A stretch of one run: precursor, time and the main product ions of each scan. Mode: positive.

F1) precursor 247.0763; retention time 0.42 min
51.938 45
55.053 47
69.984 40
85.980 50
86.004 3
105.957 58
118.916 100
136.993 19

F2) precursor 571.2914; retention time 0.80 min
126.024 60
136.006 31
180.052 42
222.081 45
243.061 33
253.056 28
254.094 55
265.092 53
296.093 56
319.938 29
321.118 55
322.060 44
322.101 36
339.131 93
349.107 46
367.110 100
368.103 39
438.127 33

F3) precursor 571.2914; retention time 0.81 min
147.055 85
172.044 47
196.064 53
237.077 38
249.947 38
254.094 37
295.076 43
321.117 100
322.106 84
339.132 77
340.134 35
350.121 44
367.116 45
369.110 46
393.140 39
394.128 35
395.107 64
455.154 60

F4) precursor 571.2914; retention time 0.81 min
61.017 60
139.053 29
141.964 47
150.063 41
181.049 29
207.071 30
219.058 35
254.092 55
296.093 49
321.121 38
322.100 50
326.101 31
332.098 42
339.131 100
367.119 58
371.131 47
425.076 44
438.778 39

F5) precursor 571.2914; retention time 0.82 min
69.017 100
83.038 57
125.039 42
166.006 46
182.035 50
226.035 45
242.038 38
254.088 84
283.069 48
297.094 64
304.095 49
321.124 40
322.102 45
339.118 69
349.112 50
352.109 40
395.081 46
455.147 52

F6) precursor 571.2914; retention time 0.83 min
141.030 72
154.011 41
194.030 40
209.037 60
251.033 53
252.073 38
278.088 36
304.090 39
321.118 81
321.136 60
321.970 34
324.096 36
331.093 34
339.124 100
349.114 65
350.094 40
437.143 47
455.131 36

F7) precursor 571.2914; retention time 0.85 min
81.035 60
108.039 78
112.072 63
153.066 60
179.098 66
230.819 58
261.108 60
269.158 47
282.146 67
296.159 86
307.045 51
311.152 77
332.161 59
339.201 100
349.175 71
367.191 74
394.178 57
455.240 50

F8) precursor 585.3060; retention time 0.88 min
57.034 46
70.033 53
70.045 40
93.030 53
151.078 53
162.049 40
166.078 42
193.093 57
194.073 41
235.068 49
236.131 40
296.150 100
306.143 45
322.199 45
325.212 43
339.196 92
352.130 44
455.240 40

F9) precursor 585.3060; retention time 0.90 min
55.980 48
126.055 56
153.102 56
162.090 51
202.080 45
219.102 54
236.137 56
281.143 52
282.140 47
293.156 46
321.186 57
322.173 68
339.198 100
367.191 55
381.206 69
413.202 46
451.259 51
469.267 56

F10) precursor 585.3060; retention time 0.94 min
98.093 67
108.037 58
112.071 42
126.067 56
135.099 40
165.100 100
210.036 60
252.135 40
278.150 56
304.153 73
306.135 39
322.168 84
332.150 52
339.183 70
354.214 68
363.205 40
370.191 75
419.219 68

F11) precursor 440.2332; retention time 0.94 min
57.038 46
61.012 33
69.032 100
70.028 26
70.960 27
96.078 39
102.066 47
110.053 44
125.961 43
127.082 42
135.058 31
150.942 28
160.972 27
162.089 57
162.964 52
163.827 38
172.040 27
204.923 31

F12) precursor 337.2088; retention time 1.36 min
55.052 100
68.052 34
70.063 29
85.089 33
89.036 5
109.076 14
126.063 17
130.060 38
140.043 25
166.051 24
167.070 39
171.084 6
183.092 12

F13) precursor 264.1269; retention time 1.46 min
54.004 16
67.010 31
68.018 27
70.011 19
80.002 42
81.024 17
82.014 17
92.000 20
94.015 100
96.034 32
107.008 26
108.016 19
120.009 27
121.021 39
128.028 18
140.011 17
141.007 18
151.012 20

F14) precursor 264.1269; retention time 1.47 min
51.011 29
53.023 30
68.017 48
69.022 41
69.047 29
94.015 77
95.019 35
96.027 61
102.015 31
108.010 48
111.981 28
113.015 23
119.002 26
121.020 50
133.002 48
140.009 100
152.015 35
179.010 45

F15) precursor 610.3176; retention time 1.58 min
81.000 56
105.046 25
146.027 18
179.047 18
246.105 18
251.063 68
252.066 18
253.097 25
262.966 25
281.084 18
291.100 17
295.109 25
320.121 21
321.109 20
321.134 24
338.138 100
339.150 31
364.112 23

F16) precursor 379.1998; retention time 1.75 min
154.061 21
165.071 16
171.055 21
180.079 100
181.084 30
191.075 22
192.077 60
193.086 88
194.089 35
205.075 20
207.090 36
208.097 20
209.078 27
220.074 59
221.080 33
221.102 24
235.086 28
249.101 24

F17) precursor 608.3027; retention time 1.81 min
58.017 21
110.036 19
119.029 40
124.010 23
169.057 21
192.024 24
195.072 22
197.073 27
221.079 22
223.069 27
249.069 36
295.081 61
322.086 19
340.095 38
341.098 25
396.110 100
397.117 38
424.100 20

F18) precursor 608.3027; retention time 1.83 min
86.081 17
98.045 16
122.048 28
124.018 21
159.087 14
170.033 15
198.022 18
206.077 13
225.119 15
242.045 23
276.097 15
295.104 55
332.145 14
340.115 52
341.106 16
396.139 100
397.139 15
424.136 16

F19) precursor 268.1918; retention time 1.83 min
51.015 37
53.031 54
65.031 33
77.029 91
80.041 80
81.041 27
91.043 63
92.037 30
107.046 59
117.041 35
118.048 68
139.035 46
141.048 27
166.044 55
167.052 99
168.058 100
169.065 25
182.071 27

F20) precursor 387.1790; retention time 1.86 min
53.030 1
55.046 2
65.029 1
77.029 36
78.032 3
79.045 58
80.046 2
91.043 13
92.046 1
103.042 19
104.044 4
105.058 100
106.061 13

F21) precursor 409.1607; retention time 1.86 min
55.048 44
57.062 33
59.041 62
69.060 25
73.016 56
86.051 32
91.043 66
92.037 100
110.045 32
132.035 26
134.006 29
160.044 39
167.056 25
168.060 31
169.064 30
175.105 29
211.090 50
309.110 31

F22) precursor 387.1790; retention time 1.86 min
51.016 2
53.033 2
57.028 1
65.029 4
69.025 1
77.029 35
78.032 2
79.045 42
80.046 3
91.043 4
92.050 1
103.042 26
104.044 2
105.058 100
106.061 7
122.964 1
168.046 2
260.064 1

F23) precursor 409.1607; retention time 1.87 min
58.982 32
65.029 53
77.027 18
81.050 41
86.089 100
92.039 19
105.055 23
110.048 18
130.048 56
143.067 42
167.053 38
168.031 26
168.068 83
220.086 28
225.081 34
225.110 46
230.065 34
307.055 24

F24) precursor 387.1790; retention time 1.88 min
51.016 2
55.048 2
65.031 5
77.030 54
79.045 30
80.045 2
81.023 1
91.042 12
93.060 3
102.034 1
103.044 19
104.045 2
105.057 100
106.059 9
119.032 3
131.040 1

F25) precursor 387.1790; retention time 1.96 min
51.017 4
55.047 1
63.015 1
65.032 4
69.023 2
77.030 51
78.031 3
79.044 35
80.047 3
91.041 6
92.045 1
103.041 19
104.046 1
105.057 100
105.095 1
106.061 12
154.052 1
173.052 2

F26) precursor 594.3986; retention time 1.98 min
56.043 18
57.063 19
58.059 36
67.046 24
69.025 29
84.070 31
85.057 34
94.054 51
112.064 100
129.087 21
167.055 23
168.062 49
180.079 21
184.080 83
185.084 40
195.069 80
211.089 24
212.095 46

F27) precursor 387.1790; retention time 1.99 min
51.032 3
53.046 2
65.050 3
77.052 43
78.055 4
79.068 59
80.071 3
91.070 16
94.070 2
103.072 26
104.078 4
105.089 100
106.092 10
107.055 2
181.096 2
200.115 7
221.144 2
246.118 2

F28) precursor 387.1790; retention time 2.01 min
51.018 1
77.030 37
78.033 4
79.045 29
80.047 4
91.043 4
103.043 19
104.046 2
105.058 100
106.061 7
200.061 1
245.078 1
276.080 1

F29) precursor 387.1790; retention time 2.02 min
51.017 4
65.032 3
66.037 2
77.030 38
78.034 6
79.045 43
80.049 5
91.043 8
100.065 1
103.043 14
104.048 1
105.059 100
106.061 17
185.057 1
200.057 2
261.065 2
262.071 1
276.072 2

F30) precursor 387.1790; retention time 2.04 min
51.017 3
66.038 2
70.052 2
77.030 52
79.045 41
80.046 2
91.041 8
93.053 1
103.042 32
104.047 5
105.057 100
106.059 17
107.065 1
119.031 1
123.051 1
200.060 3
274.126 2
300.123 2

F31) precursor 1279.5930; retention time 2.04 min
114.075 6
487.089 5
526.144 7
639.171 7
657.181 8
740.205 6
796.226 20
797.232 19
839.229 8
982.272 7
983.289 6
1053.301 64
1054.303 34
1055.306 12
1149.322 5
1166.373 100
1167.373 72
1168.375 36

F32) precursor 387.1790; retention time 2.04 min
51.021 4
62.013 2
65.037 4
77.038 38
78.041 5
79.053 41
80.055 1
91.051 12
103.052 18
104.064 2
105.069 100
106.073 8
135.057 3
173.062 1
186.062 2
200.079 1
249.097 1
384.220 1

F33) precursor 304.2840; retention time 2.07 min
56.042 100
57.017 4
57.062 62
58.067 13
71.078 4
82.056 9
84.963 9
88.065 38
91.046 13
95.039 12
118.072 8
194.057 4
231.784 16

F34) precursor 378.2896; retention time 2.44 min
55.055 35
81.055 4
82.063 5
83.084 5
92.048 9
93.058 28
107.059 27
119.060 13
120.066 4
166.062 5
167.073 100
168.080 48
169.086 10
183.089 22
184.099 53
185.101 6
195.090 16
211.108 7

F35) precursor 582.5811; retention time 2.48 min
55.064 10
57.042 5
57.079 100
58.081 6
67.065 8
68.067 4
69.081 8
70.077 70
71.097 26
73.074 5
81.085 7
85.117 12
88.090 34
95.101 6
99.060 3
102.107 10
106.105 4
298.364 3

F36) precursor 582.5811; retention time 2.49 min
55.062 16
56.066 3
57.079 100
58.080 4
68.060 4
69.081 4
70.076 50
71.097 34
81.082 13
85.116 7
88.090 46
89.093 4
95.101 9
97.085 4
102.106 5
311.340 6
348.213 3
357.186 3

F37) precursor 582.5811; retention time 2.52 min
55.063 16
57.079 100
58.081 12
69.081 15
70.077 47
71.098 55
81.082 14
85.116 5
87.059 5
88.090 59
89.051 5
89.091 5
95.096 9
102.106 16
103.110 5
109.119 4
236.248 4
311.343 6

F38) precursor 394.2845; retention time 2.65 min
55.048 87
57.064 17
65.032 15
92.038 25
93.047 100
106.039 22
107.049 97
108.059 19
118.039 18
120.065 26
134.033 30
166.046 20
167.053 19
169.069 14
181.055 14
183.071 73
184.080 90
185.081 17

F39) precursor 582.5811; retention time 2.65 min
55.048 8
57.064 100
58.057 3
58.067 6
60.039 3
67.045 4
69.063 4
70.058 37
71.053 2
71.077 23
73.021 3
81.060 4
85.092 5
88.066 47
95.074 3
102.084 5
117.053 3
311.254 6

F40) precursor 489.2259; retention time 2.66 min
51.022 3
55.052 2
57.033 2
57.069 2
65.037 1
67.051 1
69.033 2
77.038 11
79.053 14
81.037 1
91.052 6
93.067 2
103.054 9
105.069 100
106.072 11
119.048 5
204.079 1
343.948 1

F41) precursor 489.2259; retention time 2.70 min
57.070 1
65.037 2
66.042 2
77.038 14
79.053 18
80.056 1
83.049 2
91.054 11
93.071 2
102.047 1
103.053 8
104.057 1
105.069 100
106.072 10
119.053 2
125.056 1
149.058 2
301.127 1

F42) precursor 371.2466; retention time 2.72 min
115.054 3
157.086 14
158.091 5
168.077 2
182.096 7
183.096 2
184.110 21
185.113 2
198.126 5
299.148 2
309.146 2
324.163 3
325.166 7
337.171 2
339.183 100
340.187 32
341.187 6
355.209 4

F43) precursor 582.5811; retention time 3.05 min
55.064 17
57.080 100
69.083 9
70.078 71
71.098 61
73.040 5
81.083 6
83.101 17
85.115 12
87.059 4
88.091 48
102.111 11
106.103 12
149.152 4
298.362 4
311.346 3
545.743 3
580.491 3

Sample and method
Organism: Antarctic bacteria
Acquired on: Agilent QTOF
Study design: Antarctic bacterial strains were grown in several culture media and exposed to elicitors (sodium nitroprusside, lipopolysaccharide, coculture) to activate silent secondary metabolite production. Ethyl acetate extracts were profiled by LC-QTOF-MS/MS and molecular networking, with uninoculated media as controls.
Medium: M2
Project: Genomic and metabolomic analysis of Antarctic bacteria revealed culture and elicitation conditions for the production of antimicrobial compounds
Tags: Metabolome, Antarctic, Bacteria
